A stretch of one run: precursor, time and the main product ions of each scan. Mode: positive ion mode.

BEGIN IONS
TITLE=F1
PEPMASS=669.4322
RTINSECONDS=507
120.090 3
132.990 3
208.048 2
327.229 3
667.923 2
669.429 100
END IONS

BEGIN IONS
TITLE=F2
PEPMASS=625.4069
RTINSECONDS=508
477.998 5
540.015 12
558.027 5
622.039 100
623.042 23
625.405 7
END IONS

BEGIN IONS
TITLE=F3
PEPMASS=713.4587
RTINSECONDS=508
128.074 5
133.089 3
151.149 3
232.136 3
304.271 4
381.304 3
568.565 3
692.571 3
693.574 3
694.592 14
695.595 3
696.603 3
711.452 5
711.525 5
711.936 4
713.455 100
END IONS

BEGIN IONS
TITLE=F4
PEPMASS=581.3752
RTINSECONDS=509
381.306 2
397.374 10
398.380 3
581.378 100
END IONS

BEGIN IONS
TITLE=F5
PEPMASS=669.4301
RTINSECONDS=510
667.408 3
669.431 100
END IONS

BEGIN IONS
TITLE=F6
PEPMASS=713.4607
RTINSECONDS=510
304.267 4
306.285 6
692.571 6
693.585 5
694.591 14
695.589 5
711.176 3
711.445 21
711.940 18
713.458 100
END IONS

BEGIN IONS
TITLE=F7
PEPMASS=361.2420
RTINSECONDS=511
249.113 5
361.241 100
END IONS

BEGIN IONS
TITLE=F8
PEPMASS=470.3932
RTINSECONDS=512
81.071 7
90.056 100
91.059 9
97.104 5
163.151 13
181.160 15
201.190 7
251.047 7
252.205 5
270.209 39
271.216 13
END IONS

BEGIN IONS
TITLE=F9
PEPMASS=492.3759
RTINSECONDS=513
112.051 4
292.153 5
292.194 75
293.195 7
421.339 11
422.343 11
492.376 100
END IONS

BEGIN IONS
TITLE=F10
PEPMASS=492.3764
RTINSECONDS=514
109.104 5
112.041 8
171.067 4
243.122 4
292.194 87
293.196 7
421.335 19
422.342 9
490.344 5
492.374 100
END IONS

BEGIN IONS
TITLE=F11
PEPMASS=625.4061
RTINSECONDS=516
477.999 5
540.016 11
622.042 100
623.043 27
625.405 11
END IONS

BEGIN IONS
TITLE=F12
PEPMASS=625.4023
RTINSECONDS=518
477.999 4
540.017 13
558.030 4
622.042 100
623.046 26
625.405 8
END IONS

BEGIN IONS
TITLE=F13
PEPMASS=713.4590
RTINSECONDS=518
216.926 3
277.219 4
694.593 14
695.594 13
711.458 14
711.530 4
713.460 100
END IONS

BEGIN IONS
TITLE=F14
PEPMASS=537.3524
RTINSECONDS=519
135.120 3
142.029 12
148.123 2
149.135 2
161.138 3
189.165 3
282.288 8
356.080 3
397.389 8
398.397 2
535.329 2
537.352 100
END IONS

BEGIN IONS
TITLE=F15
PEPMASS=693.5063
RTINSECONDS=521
133.090 1
282.290 1
552.544 4
689.936 1
690.446 9
690.943 6
691.440 3
691.509 1
693.505 100
END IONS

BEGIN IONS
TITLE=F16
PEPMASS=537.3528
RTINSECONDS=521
83.086 3
97.105 3
119.086 3
135.119 6
142.029 25
147.121 6
149.136 8
150.136 3
159.121 3
161.136 8
162.139 3
175.150 4
242.852 2
282.289 3
285.014 2
397.393 17
398.395 6
423.317 2
477.321 3
535.342 3
537.352 100
END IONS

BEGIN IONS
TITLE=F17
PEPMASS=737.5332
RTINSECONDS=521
124.084 4
133.090 10
134.096 7
414.304 5
734.971 5
735.487 5
737.534 100
END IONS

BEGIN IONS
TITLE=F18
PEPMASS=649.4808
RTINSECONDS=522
89.061 1
277.221 1
645.922 1
646.412 14
646.915 10
647.415 9
647.537 1
647.920 3
649.481 100
END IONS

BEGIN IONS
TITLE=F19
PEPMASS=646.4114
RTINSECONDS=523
133.088 16
165.094 8
277.221 21
403.239 11
404.242 7
515.362 8
537.351 8
646.413 100
END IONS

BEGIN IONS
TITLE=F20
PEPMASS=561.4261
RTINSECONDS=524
120.967 4
164.010 6
449.297 2
559.142 1
559.399 2
559.488 2
559.530 3
561.425 100
END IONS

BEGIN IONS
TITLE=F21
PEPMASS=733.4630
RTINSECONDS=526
95.087 2
133.091 4
149.097 2
184.078 5
229.163 2
233.195 9
277.221 4
278.227 2
313.282 4
321.262 2
333.204 2
333.710 2
339.280 4
341.213 2
355.226 2
357.289 2
377.245 2
407.212 3
414.308 6
415.315 5
451.245 2
495.264 3
539.297 3
703.448 3
730.979 4
731.489 4
733.458 100
END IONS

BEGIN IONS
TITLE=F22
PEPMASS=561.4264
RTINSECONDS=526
120.970 11
164.012 22
242.851 5
558.356 15
558.863 8
559.155 4
559.369 4
559.527 13
559.860 5
561.425 100
END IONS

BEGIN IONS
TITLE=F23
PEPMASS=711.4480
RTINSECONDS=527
87.048 1
121.066 1
133.089 1
147.082 2
149.099 1
157.108 1
165.096 1
233.193 3
234.197 1
253.151 1
259.212 1
277.222 4
311.191 2
341.208 1
355.225 1
355.728 1
399.246 1
407.211 1
414.313 1
451.240 1
452.250 1
493.320 1
495.268 3
566.564 1
567.571 4
568.562 1
597.427 2
681.440 1
694.595 2
708.489 2
708.975 2
709.485 3
711.447 100
END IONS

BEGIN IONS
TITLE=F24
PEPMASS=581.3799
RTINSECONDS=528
480.804 2
481.301 2
558.033 2
579.380 6
581.380 100
END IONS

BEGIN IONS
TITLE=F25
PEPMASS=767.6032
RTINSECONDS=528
339.275 6
357.287 100
358.290 28
END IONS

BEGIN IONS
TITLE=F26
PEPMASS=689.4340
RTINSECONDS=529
121.068 3
133.088 2
147.084 1
165.095 2
233.194 3
234.198 1
260.179 1
277.221 3
278.224 1
289.185 1
311.193 3
319.233 1
329.252 8
330.260 1
333.204 4
355.218 1
355.719 1
357.286 1
363.188 1
377.234 2
381.307 1
405.254 1
407.210 1
451.246 2
495.264 1
546.500 1
597.302 1
637.382 1
659.422 1
659.922 1
686.465 1
686.948 1
687.418 1
687.464 2
687.527 1
689.432 100
END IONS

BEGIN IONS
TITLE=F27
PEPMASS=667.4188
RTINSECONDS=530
89.062 1
121.066 2
131.073 1
133.089 1
147.085 1
165.095 1
209.122 1
233.195 4
234.199 1
277.225 3
278.229 1
289.178 2
308.304 1
311.190 2
311.694 1
333.207 1
355.218 1
407.215 1
451.235 1
495.266 1
522.532 1
523.510 2
523.538 2
524.517 7
525.522 3
526.522 1
637.407 1
664.458 1
664.933 1
665.445 1
665.526 1
667.419 100
END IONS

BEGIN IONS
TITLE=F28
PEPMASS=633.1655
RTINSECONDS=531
73.048 7
109.104 3
149.047 2
184.891 4
223.070 10
224.075 3
225.066 5
267.007 9
268.005 4
269.000 3
281.062 4
283.055 2
285.017 3
286.020 3
287.018 5
299.071 7
300.079 4
301.064 3
329.252 6
342.028 2
343.022 4
355.079 14
356.079 4
357.076 14
358.077 8
360.033 3
361.035 3
372.102 3
373.110 6
374.110 3
630.383 16
630.885 22
631.379 4
633.166 100
END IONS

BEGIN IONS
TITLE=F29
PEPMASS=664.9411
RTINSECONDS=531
97.103 7
121.069 6
133.089 6
147.085 7
149.098 4
165.094 10
177.114 7
233.195 31
277.223 17
311.191 7
312.193 5
312.298 5
333.203 6
355.220 10
355.721 4
451.237 7
463.364 4
522.501 51
522.537 100
523.510 21
523.538 21
524.518 60
525.514 23
637.411 4
661.480 5
END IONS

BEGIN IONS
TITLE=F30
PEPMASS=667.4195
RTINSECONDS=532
133.090 6
149.100 3
233.194 5
234.200 2
277.225 5
278.230 2
312.298 4
326.319 2
355.273 3
506.506 4
522.539 5
523.539 18
524.518 47
525.523 17
526.522 4
665.453 3
667.421 100
END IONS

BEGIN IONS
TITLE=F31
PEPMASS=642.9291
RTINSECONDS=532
89.061 21
119.089 13
121.067 15
133.087 12
135.084 15
165.095 47
166.101 11
177.130 12
185.990 11
200.104 10
209.123 19
233.197 100
234.200 16
264.280 11
277.225 43
311.193 29
311.692 12
333.203 28
355.223 17
399.743 10
407.215 28
421.256 13
451.241 37
553.271 15
582.375 13
615.400 13
615.896 12
END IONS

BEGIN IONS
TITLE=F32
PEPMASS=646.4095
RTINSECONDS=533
133.092 3
147.084 2
165.095 3
233.194 5
234.200 6
264.273 3
277.222 5
311.194 3
451.246 3
615.919 2
646.410 100
END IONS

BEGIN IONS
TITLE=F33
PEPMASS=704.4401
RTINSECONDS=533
147.080 4
165.130 4
184.079 6
215.148 4
233.192 5
277.223 9
278.224 5
299.064 4
306.281 7
315.200 4
363.195 5
451.250 5
495.266 7
566.565 31
567.574 7
623.391 7
623.894 4
624.380 5
645.418 5
667.417 6
704.441 100
END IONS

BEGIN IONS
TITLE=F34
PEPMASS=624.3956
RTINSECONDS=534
478.000 5
540.020 12
622.044 100
624.395 8
END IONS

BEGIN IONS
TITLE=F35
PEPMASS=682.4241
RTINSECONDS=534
233.196 5
277.222 5
280.265 2
363.192 3
407.215 2
451.244 3
623.895 4
625.387 3
642.500 3
643.441 3
645.406 4
645.898 3
646.412 2
680.460 3
682.424 100
END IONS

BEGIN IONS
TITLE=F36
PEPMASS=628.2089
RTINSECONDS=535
223.069 11
281.060 6
285.015 4
355.079 17
356.077 9
624.896 12
625.408 100
626.409 31
END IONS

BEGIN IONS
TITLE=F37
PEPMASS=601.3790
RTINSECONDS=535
93.069 1
121.067 1
164.013 1
165.094 1
184.902 1
233.197 3
277.220 2
289.173 1
311.200 1
355.221 1
463.285 1
465.217 1
507.305 1
545.313 1
598.470 1
599.471 1
601.379 100
END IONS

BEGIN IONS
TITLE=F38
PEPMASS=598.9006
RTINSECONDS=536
87.045 20
119.088 15
121.066 72
135.083 15
147.083 37
149.098 22
159.120 21
164.011 22
185.046 15
233.195 100
234.203 23
236.241 18
267.163 16
277.222 54
289.179 31
318.221 21
333.204 29
363.186 21
451.241 20
509.255 14
545.309 16
553.273 17
595.371 20
595.444 16
596.451 21
END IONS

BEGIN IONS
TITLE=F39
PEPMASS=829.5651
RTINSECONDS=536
89.061 1
133.090 1
177.117 1
184.077 1
245.171 1
566.566 2
567.575 2
599.456 2
825.612 1
829.565 100
END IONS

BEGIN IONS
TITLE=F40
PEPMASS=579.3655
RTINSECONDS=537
97.104 1
121.066 1
128.955 1
133.090 1
135.083 1
147.080 1
165.095 1
233.196 2
264.275 1
277.223 1
279.234 1
407.216 1
509.241 1
523.302 1
553.268 1
579.365 100
END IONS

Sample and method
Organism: Homo sapiens
Acquired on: maXis
Preparation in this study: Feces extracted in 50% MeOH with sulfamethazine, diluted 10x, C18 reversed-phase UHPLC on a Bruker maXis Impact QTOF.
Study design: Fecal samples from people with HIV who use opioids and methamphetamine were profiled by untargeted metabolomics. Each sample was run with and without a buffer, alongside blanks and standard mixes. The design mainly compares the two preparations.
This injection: material: feces; extract: 50% methanol; method: C18 RP-UHPLC, Bruker maXis Impact; clinical group: HIV infection with opioid and methamphetamine addiction; treatment: with buffer
Dataset: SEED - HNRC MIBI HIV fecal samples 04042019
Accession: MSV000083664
